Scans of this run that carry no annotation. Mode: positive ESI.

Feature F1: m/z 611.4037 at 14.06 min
609.4014 999
609.4934 657
465.2818 443
608.4611 433
596.9998 386
101.0568 366
195.1190 342
608.7164 342
473.3188 318
283.1300 315
586.3662 305
369.2580 298
506.3445 288
563.3851 288
245.1495 278
443.2970 271
179.0669 267
221.1228 267

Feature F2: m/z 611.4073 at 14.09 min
609.4073 999
166.0886 846
588.3744 740
505.8162 521
609.3424 478
386.2906 466
609.4896 466
289.2334 457
266.9658 427
429.2761 427
555.2333 427
603.3090 406
101.0960 402
409.2824 402
371.2826 398
337.1742 394
580.3130 394
234.1856 389

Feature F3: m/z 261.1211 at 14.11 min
174.1077 999
136.0806 863
171.0615 776
146.0784 755
203.1299 741
121.1057 704
216.0984 669
259.1541 661
234.0997 640
218.1798 618
106.0732 561
192.1149 561
150.0991 554
97.0721 532

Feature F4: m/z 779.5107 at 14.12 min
777.5562 999
342.2173 285
699.4797 237
776.5164 237
776.0303 219
762.5150 192
748.9935 191
762.2427 188
761.2761 184
179.1281 175
762.5806 175
776.8102 175
727.8055 171
719.1472 165
731.4777 165
651.3823 163
175.1289 158
729.7321 153

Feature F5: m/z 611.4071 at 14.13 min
218.9153 999
226.9502 879
586.0404 848
173.1509 823

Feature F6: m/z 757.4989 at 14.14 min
186.1253 999
690.4619 965
755.4949 913
740.4903 784
233.1680 695
741.2554 606
691.4931 599
117.0922 556
175.1283 556
732.8047 556
740.2489 556
689.5054 547
755.0394 498
197.0793 452
488.8541 445
740.7360 390
357.1961 384
639.3687 381

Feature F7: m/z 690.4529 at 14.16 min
688.7828 999
226.9514 465
688.4561 312
216.9222 242

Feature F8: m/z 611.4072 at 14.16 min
216.9209 999
608.9062 861
608.4555 741
357.1963 636

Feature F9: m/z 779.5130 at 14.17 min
777.5685 999
762.2521 67
759.5707 48
727.3290 46
254.9600 41

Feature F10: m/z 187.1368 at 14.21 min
142.0846 999
126.0891 396
98.0587 322
114.0534 136
143.0854 90
145.0839 59
174.0947 55
115.1185 53
171.0767 49
100.0731 47
140.0700 46
112.0406 43

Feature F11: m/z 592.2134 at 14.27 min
551.2028 999
523.2089 491
533.1913 423
569.2166 394
552.2092 348
553.1978 321
525.2056 224
571.2096 183
505.1988 160
524.2172 147
535.1903 142
554.2001 135
570.2164 129
441.1659 111
534.1956 91
337.0678 87
459.1754 80
321.0383 76

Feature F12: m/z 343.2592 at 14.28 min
136.0730 999
168.0999 855
280.1953 733
325.2594 687
237.1591 400
196.0954 383
282.2191 332
235.1381 299
253.1472 257
181.1281 232
283.2159 229
137.0776 181
154.0815 164
180.0975 149
254.1542 139
238.1633 130
198.1110 104
326.2581 96

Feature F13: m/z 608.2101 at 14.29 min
567.1984 999
585.2077 676
569.2036 401
549.1922 372
606.4684 344
603.2164 342
551.2053 333
568.2039 295
384.1012 194
386.1219 192
586.2166 172
605.4308 165
386.1519 157
539.2457 134
587.2086 124
570.2018 124
523.2147 118
523.1930 117

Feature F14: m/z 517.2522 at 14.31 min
499.2571 999
473.2684 343
474.2666 198
500.2443 161
381.2842 148
455.2768 147
457.2542 116
501.2552 106
122.0955 100
291.1744 99
299.0964 94
474.7670 93
136.0585 92
144.1227 91
473.2268 91
291.7428 89
178.0849 89
328.9815 86

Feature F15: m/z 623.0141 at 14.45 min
540.0054 999
477.9890 350
558.0104 342
393.9720 247
475.9948 183
455.9845 171
413.9736 164
415.9699 133
541.0095 117
331.9534 109
289.9384 64
351.9626 62
457.9807 62
329.9540 57
353.9542 57
274.9307 57
352.9410 54
287.9456 51

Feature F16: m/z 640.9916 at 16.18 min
602.0156 999
404.4875 429
550.7834 358
397.1225 342
257.0696 333
266.0575 333
448.4208 333
175.0318 305
421.4496 287
417.9405 284
492.7894 271
140.9913 262
404.8650 262
450.7879 253
528.7867 247
496.2429 244
335.9413 240
560.6635 240

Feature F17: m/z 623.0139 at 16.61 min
540.0049 999
477.9877 410
558.0170 324
393.9682 246
475.9925 234
455.9857 220
331.9507 149
413.9775 143
415.9721 128
541.0081 111
351.9582 82
289.9414 70
333.9457 67
353.9550 59
373.9638 52
125.9907 48
329.9561 46
478.9857 44

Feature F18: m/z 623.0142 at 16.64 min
540.0052 999
477.9876 381
558.0167 309
393.9686 257
475.9934 239
455.9860 222
331.9537 143
413.9750 143
415.9713 130
351.9575 110
541.0076 95
289.9430 71
457.9828 65
353.9564 54
291.9363 53
373.9610 52
269.9348 49
311.9466 48

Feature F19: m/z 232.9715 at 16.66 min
166.9444 999
158.9300 362
132.9399 351
194.9404 317
184.9548 285
180.9212 252
203.9400 246
130.9213 226
176.9317 181
148.9320 164
167.9125 135
185.9232 125
168.9274 115
204.9400 113
202.9680 107
174.9103 100
162.9117 94
212.9515 83

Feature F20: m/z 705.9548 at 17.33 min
644.0090 999
645.0107 173
622.0220 121
386.8777 62
539.2979 60
643.9252 46
677.1105 44
572.1455 43
280.9718 42
203.1674 41
700.8377 41

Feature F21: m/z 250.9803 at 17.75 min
194.9393 999
212.9469 535
204.9328 468
176.9286 300
166.9461 257
195.9378 181
203.9354 165
177.9112 163
141.0743 131
222.9221 127
208.9433 125
184.9565 119
168.9210 112
132.9342 110
214.9519 99
215.9531 91
196.9390 86
208.9153 84

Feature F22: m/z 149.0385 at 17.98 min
133.0116 999
115.0001 494
134.0115 198
135.0086 119
116.0006 114
134.0621 74
140.9494 65
115.0587 65
131.0353 65
117.0016 64
105.9795 53

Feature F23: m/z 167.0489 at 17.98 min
151.0219 999
133.0115 938
152.0251 216
149.0439 207
115.0006 145
134.0126 123
167.0507 110
153.0238 81
135.0101 75

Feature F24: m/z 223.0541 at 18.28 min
207.0308 999
209.0072 529
190.9992 477
155.9724 265
135.9681 237
208.0271 233
112.9686 191
211.9885 163
138.9698 156
176.9778 152
188.9583 150
169.9555 149
193.1138 136
178.9870 134
180.1165 131
146.1034 129
182.9610 122
200.9774 122

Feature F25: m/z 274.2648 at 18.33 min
256.2599 999
230.2463 332
106.0834 253
257.2707 162
212.2351 94
103.0954 66
112.0761 66
153.9571 62
257.9190 62
137.0928 60
175.1098 60
99.0816 58
191.0117 57
228.1090 57
173.0945 56
191.9825 54
190.9520 53
110.0723 52

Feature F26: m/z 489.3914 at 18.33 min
444.3489 999
446.3553 160
445.3558 159
446.3408 130
426.3419 80
422.7482 78
115.9602 77
204.9589 60
209.1204 59
332.8145 58
361.0053 57
273.0762 56
343.9789 56
383.3625 56
166.0865 55
273.8926 55
281.1708 53
351.1706 50

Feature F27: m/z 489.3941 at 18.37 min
444.3506 999
445.3513 278
446.3496 137
321.1453 54
284.9904 52
277.1371 51
432.1864 46
412.8331 42
213.0502 40
365.1321 40

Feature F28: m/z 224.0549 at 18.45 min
209.0110 999
207.0307 719
190.9962 477
192.0022 332
208.0317 258
117.9419 203
222.1540 194
152.0721 191
160.9496 171
190.0233 171
135.1145 168
185.9650 168
197.9711 157
130.9489 146
142.9309 138
177.9616 134
191.1051 134
123.0771 132

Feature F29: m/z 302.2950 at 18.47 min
284.2887 999
193.2239 510
130.9292 438
266.9864 426
144.0808 417
175.0183 417
184.8574 417
236.9500 417
185.1393 401
219.9354 401
253.8624 367
209.1134 350
102.0861 346
159.0958 346
162.9244 346
249.1552 325
95.0849 303
265.8227 303

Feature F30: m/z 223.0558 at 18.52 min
207.0317 999
190.9983 962
209.0047 659
192.0069 209
212.0052 175
192.9955 159
212.9360 151
176.1028 148
208.0284 146
170.9512 132
115.0036 119
155.9650 119
141.9302 116
214.9864 114
160.9542 111
215.9643 110
165.0277 106
121.0959 101

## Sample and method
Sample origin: Pseudoalteromonas sp. with Staphylococcus aureus
Acquired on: maXis
Extract: ethyl acetate
Strain: CO325X
Treatment: co-culture with Staphylococcus aureus
Medium: M1 agar
Title: Pseudoalteromonas sp. genome mining.
